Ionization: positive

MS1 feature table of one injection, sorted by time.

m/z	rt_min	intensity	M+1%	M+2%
468.423	16.08	1.4e1	-	-
745.652	16.08	1.1e1	-	-
666.637	16.09	5.1e1	-	-
586.498	16.09	5.0e1	-	-
680.629	16.09	4.8e1	-	-
226.950	16.09	3.1e1	-	-
643.549	16.09	2.3e1	-	-
748.680	16.09	2.2e1	-	-
145.953	16.09	1.9e1	-	-
422.326	16.09	1.7e1	-	-
442.308	16.09	1.4e1	-	-
186.151	16.09	1.4e1	-	-
217.099	16.09	1.3e1	-	-
524.480	16.10	5.8e1	-	-
635.577	16.10	5.4e1	-	-
534.464	16.10	4.9e1	-	-
702.622	16.10	4.3e1	-	-
563.493	16.10	3.9e1	-	-
663.613	16.10	3.6e1	-	-
584.564	16.10	2.7e1	-	-
693.655	16.10	2.6e1	-	-
525.492	16.10	2.5e1	-	-
802.729	16.10	9.1e0	-	-
672.591	16.11	4.5e1	-	-
570.552	16.11	2.9e1	-	-
485.306	16.11	1.9e1	-	-
598.559	16.12	4.1e1	-	-
589.504	16.12	3.8e1	-	-
657.560	16.12	3.1e1	-	-
511.481	16.12	1.7e1	-	-
667.643	16.12	1.7e1	-	-
113.017	16.12	1.7e1	-	-
139.993	16.13	5.8e1	-	-
633.567	16.13	4.7e1	-	-
688.623	16.13	3.8e1	-	-
265.952	16.13	2.8e1	-	-
705.648	16.13	2.1e1	-	-
556.548	16.13	3.4e1	-	-
102.132	16.13	2.5e1	-	-
129.995	16.13	2.5e1	-	-
497.463	16.13	1.7e1	-	-
616.542	16.14	5.6e1	65	-
676.618	16.14	5.6e1	-	-
512.479	16.14	4.6e1	-	-
614.520	16.14	4.4e1	-	-
642.551	16.14	4.4e1	-	-
484.449	16.14	2.0e1	-	-
105.961	16.14	1.1e1	-	-
686.601	16.15	4.7e1	-	-
704.648	16.15	4.6e1	-	-
140.998	16.15	3.2e1	-	-
506.441	16.15	2.8e1	-	-
716.634	16.15	2.8e1	-	-
740.622	16.15	2.6e1	-	-
735.688	16.15	1.6e1	-	-
100.017	16.15	1.2e1	-	-
674.603	16.16	5.8e1	-	-
510.470	16.16	4.7e1	45	-
690.624	16.16	4.6e1	-	-
182.958	16.16	3.0e1	-	-
659.564	16.16	2.8e1	-	-
597.584	16.16	2.4e1	-	-
591.518	16.17	5.4e1	-	-
526.490	16.17	4.0e1	-	-
215.123	16.17	2.6e1	-	-
587.487	16.17	2.4e1	-	-
112.520	16.17	1.5e1	-	-
142.991	16.17	1.2e1	-	-
609.566	16.18	5.0e1	-	-
319.280	16.18	2.5e1	-	-
528.508	16.18	2.3e1	-	-
470.439	16.18	1.7e1	-	-
557.539	16.18	1.5e1	-	-
469.902	16.18	1.5e1	-	-
143.962	16.19	3.7e1	-	-
677.612	16.19	3.2e1	-	-
532.448	16.19	2.8e1	-	-
697.599	16.19	2.2e1	-	-
509.460	16.19	1.7e1	-	-
250.168	16.19	1.4e1	-	-
553.511	16.19	4.2e1	-	-
642.534	16.19	4.1e1	-	-
522.460	16.19	3.9e1	-	-
149.029	16.19	1.2e1	-	-
577.500	16.20	4.2e1	-	-
690.633	16.20	3.9e1	-	-
565.520	16.20	3.8e1	-	-
720.653	16.20	3.3e1	-	-
561.475	16.20	3.0e1	-	-
700.607	16.20	2.7e1	-	-
484.459	16.20	2.0e1	-	-
507.430	16.20	2.0e1	-	-
102.091	16.20	1.8e1	-	-
483.438	16.20	1.4e1	-	-
535.457	16.21	2.4e1	-	-
103.962	16.21	2.2e1	-	-
740.637	16.21	1.8e1	-	-
497.458	16.21	1.7e1	-	-
406.300	16.21	1.3e1	-	-
149.934	16.21	9.1e0	-	-
539.508	16.22	3.1e1	-	-
629.525	16.22	3.1e1	-	-
722.642	16.22	2.1e1	-	-
647.573	16.23	5.0e1	-	-
714.625	16.23	3.8e1	-	-
528.521	16.23	2.5e1	-	-
146.982	16.24	3.9e1	-	-
678.638	16.24	3.6e1	-	-
601.507	16.24	3.3e1	-	-
699.582	16.24	2.7e1	-	-
243.880	16.24	2.6e1	-	-
111.523	16.24	2.4e1	-	-
518.440	16.24	1.9e1	-	-
223.980	16.24	1.6e1	-	-
752.653	16.24	1.4e1	-	-
245.876	16.24	9.1e0	-	-
593.537	16.24	5.6e1	-	-
651.612	16.24	4.3e1	-	-
586.483	16.24	3.5e1	-	-
583.546	16.24	3.5e1	-	-
533.452	16.24	2.3e1	-	-
683.566	16.24	2.0e1	-	-
103.965	16.24	1.9e1	-	-
558.480	16.25	2.9e1	-	-
145.957	16.25	1.4e1	-	-
401.925	16.25	1.0e1	-	-
524.481	16.26	5.7e1	-	-
660.585	16.26	5.7e1	-	-
676.625	16.26	4.9e1	-	-
688.608	16.26	4.9e1	-	-
581.537	16.26	4.6e1	-	-
565.509	16.26	4.3e1	-	-
686.608	16.26	4.1e1	-	-
758.685	16.26	1.9e1	-	-
457.293	16.26	1.9e1	-	-
141.983	16.26	1.7e1	-	-
182.962	16.26	1.6e1	-	-
659.567	16.27	4.6e1	-	-
696.603	16.27	3.4e1	-	-
679.632	16.27	2.9e1	-	-
514.505	16.27	2.2e1	-	-
554.390	16.27	1.3e1	-	-
574.486	16.28	5.2e1	-	-
633.561	16.28	4.7e1	-	-
553.523	16.28	4.2e1	-	-
600.510	16.28	4.2e1	-	-
526.500	16.28	4.1e1	-	-
686.597	16.28	3.9e1	67	-
665.597	16.28	3.2e1	-	-
653.605	16.28	3.0e1	-	-
657.548	16.28	2.9e1	-	-
546.464	16.28	2.7e1	-	-
450.348	16.28	1.2e1	-	-
672.599	16.29	5.5e1	-	-
595.552	16.29	5.1e1	-	-
226.945	16.29	2.8e1	-	-
685.596	16.29	2.1e1	-	-
721.691	16.29	1.7e1	-	-
757.620	16.29	1.0e1	-	-
752.622	16.29	1.0e1	-	-
676.613	16.30	5.7e1	-	-
658.568	16.30	5.4e1	-	-
539.496	16.30	4.5e1	-	-
102.131	16.30	2.2e1	-	-
470.440	16.30	1.6e1	-	-
336.317	16.30	1.2e1	-	-
644.573	16.30	5.8e1	-	-
690.640	16.30	4.8e1	-	-
631.542	16.30	4.3e1	-	-
700.608	16.30	4.1e1	-	-
628.537	16.30	3.2e1	-	-
523.469	16.30	2.5e1	-	-
525.497	16.30	2.5e1	-	-
641.517	16.30	2.2e1	-	-
701.631	16.30	1.7e1	-	-
929.151	16.30	1.0e1	-	-
626.606	16.31	2.8e1	-	-
731.673	16.31	2.1e1	-	-
259.141	16.31	9.1e0	-	-
615.504	16.32	3.5e1	-	-
597.568	16.32	3.3e1	-	-
694.648	16.32	3.1e1	-	-
714.595	16.32	2.0e1	-	-
507.424	16.32	1.6e1	-	-
124.091	16.32	1.4e1	-	-
581.544	16.33	5.0e1	-	-
570.559	16.33	3.1e1	-	-
338.331	16.33	2.7e1	-	-
506.437	16.33	2.6e1	-	-
541.510	16.33	2.4e1	-	-
588.501	16.34	5.7e1	-	-
690.622	16.34	4.1e1	-	-
603.523	16.34	3.9e1	-	-
586.492	16.34	3.6e1	-	-
587.486	16.34	3.2e1	-	-
521.449	16.34	2.6e1	-	-
508.455	16.35	4.1e1	-	-
631.554	16.35	3.9e1	-	-
553.499	16.35	3.7e1	-	-
702.619	16.35	3.6e1	-	-
